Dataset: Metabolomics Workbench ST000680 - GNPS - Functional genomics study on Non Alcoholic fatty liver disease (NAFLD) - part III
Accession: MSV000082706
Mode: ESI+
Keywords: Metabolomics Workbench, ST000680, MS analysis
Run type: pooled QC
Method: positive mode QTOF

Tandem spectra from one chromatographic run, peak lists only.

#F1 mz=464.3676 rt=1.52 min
223.170 187
305.207 106
391.113 200
401.348 115
411.310 93
411.326 158
429.325 152
447.164 999
447.341 448
464.367 438

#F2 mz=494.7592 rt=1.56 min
184.074 999
203.183 140
458.369 421
459.338 210
476.381 321
477.384 215

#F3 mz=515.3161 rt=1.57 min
104.108 63
162.944 17
240.097 20
313.271 40
419.184 15
431.184 27
478.260 28
478.326 122
485.773 56
515.311 999

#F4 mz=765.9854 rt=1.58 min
104.108 21
459.249 232
518.321 999
765.986 276

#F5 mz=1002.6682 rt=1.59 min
184.073 8
496.340 58
518.316 35
534.289 19
568.321 7
754.984 14
924.531 7
991.667 186
999.436 11
1002.653 999

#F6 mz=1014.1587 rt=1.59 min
104.107 26
459.247 255
460.249 57
518.319 999
519.326 276
599.442 20
1014.153 806

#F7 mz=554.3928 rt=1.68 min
104.107 21
184.073 101
478.328 67
496.339 999
554.393 150

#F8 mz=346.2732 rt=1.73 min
98.984 230
137.135 236
174.990 479
214.045 221
252.993 176
311.223 284
329.003 999
329.260 365
329.287 292
346.270 830

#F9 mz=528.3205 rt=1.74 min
59.064 37
104.108 110
339.294 80
387.290 128
431.198 46
469.287 559
493.385 49
504.344 125
510.289 105
528.318 999

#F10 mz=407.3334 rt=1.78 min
88.114 42
89.060 158
129.107 152
133.091 193
149.022 313
239.145 138
407.338 999

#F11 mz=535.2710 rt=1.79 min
59.065 261
104.103 110
403.353 166
475.216 180
475.297 120
476.230 999
476.263 180
476.286 120
487.280 243
518.356 125

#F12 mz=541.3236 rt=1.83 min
104.107 57
219.178 63
482.352 43
483.367 148
504.336 44
504.354 58
505.417 42
511.793 71
523.431 156
541.328 999

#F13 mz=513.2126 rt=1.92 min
104.108 33
184.073 85
185.078 41
186.076 48
457.149 999
478.393 33
494.357 37
495.341 62
495.369 38
513.216 437

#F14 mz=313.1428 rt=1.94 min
65.035 29
91.056 820
137.093 42
149.022 999
179.150 48
205.084 413
220.128 147
255.240 43
295.226 116
295.266 31

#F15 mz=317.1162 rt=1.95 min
256.965 35
257.240 28
257.269 103
268.230 57
268.244 46
281.246 76
282.251 58
299.257 97
300.261 64
317.117 999

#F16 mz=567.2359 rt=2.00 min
59.063 77
507.271 18
509.374 115
509.395 45
510.334 36
526.224 27
526.251 36
549.460 56
567.243 999

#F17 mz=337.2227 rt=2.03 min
59.063 999
281.210 32
305.251 33
319.189 34

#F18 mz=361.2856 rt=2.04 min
59.062 999
163.085 195
164.077 392
240.997 178
269.312 188
301.128 199
301.140 99
315.249 136
320.199 738
344.258 142

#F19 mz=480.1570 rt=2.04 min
207.032 438
223.063 805
281.053 999
297.085 488
339.290 419
355.070 327
371.101 509
462.313 112
463.130 483
480.158 309

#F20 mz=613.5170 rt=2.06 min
125.105 61
335.122 144
335.221 57
531.382 90
553.253 128
553.292 55
560.477 268
578.485 999
596.499 427
613.520 99

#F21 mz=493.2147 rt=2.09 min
215.142 49
223.052 104
271.204 68
279.115 115
321.026 159
335.176 200
377.090 292
433.154 999
493.213 58

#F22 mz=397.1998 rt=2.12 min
119.086 507
133.064 83
135.085 85
175.014 30
197.119 32
198.128 24
199.116 32
207.098 62
263.125 82
397.202 999

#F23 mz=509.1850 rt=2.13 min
104.108 79
184.074 49
223.055 85
321.033 54
379.098 41
397.060 98
436.150 40
453.123 207
492.226 76
509.186 999

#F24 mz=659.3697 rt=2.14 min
87.057 161
111.092 20
128.116 43
129.102 703
129.123 21
129.137 32
553.252 148
599.128 46
599.306 62
659.372 999

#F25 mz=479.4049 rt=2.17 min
59.064 999
59.068 629
419.364 621

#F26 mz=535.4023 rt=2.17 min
277.208 219
279.157 150
279.226 150
295.227 232
378.092 218
433.143 234
434.150 933
434.179 164
440.134 236
535.402 999

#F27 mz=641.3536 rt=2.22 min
111.091 999
153.061 40
547.333 38
581.236 39
581.272 118
581.343 276
581.405 99
581.452 59
582.257 79
639.423 41

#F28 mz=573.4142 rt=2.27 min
261.039 21
453.181 128
487.286 14
513.209 16
513.323 68
514.289 27
532.180 15
537.419 17
555.441 39
573.420 999

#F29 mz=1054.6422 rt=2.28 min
506.359 24
524.371 999
530.367 21
546.356 72
562.334 25
1054.641 269

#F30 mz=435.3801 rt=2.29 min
59.061 748
59.066 198
147.118 104
228.999 908
377.195 999
417.288 350
417.344 525
418.331 175
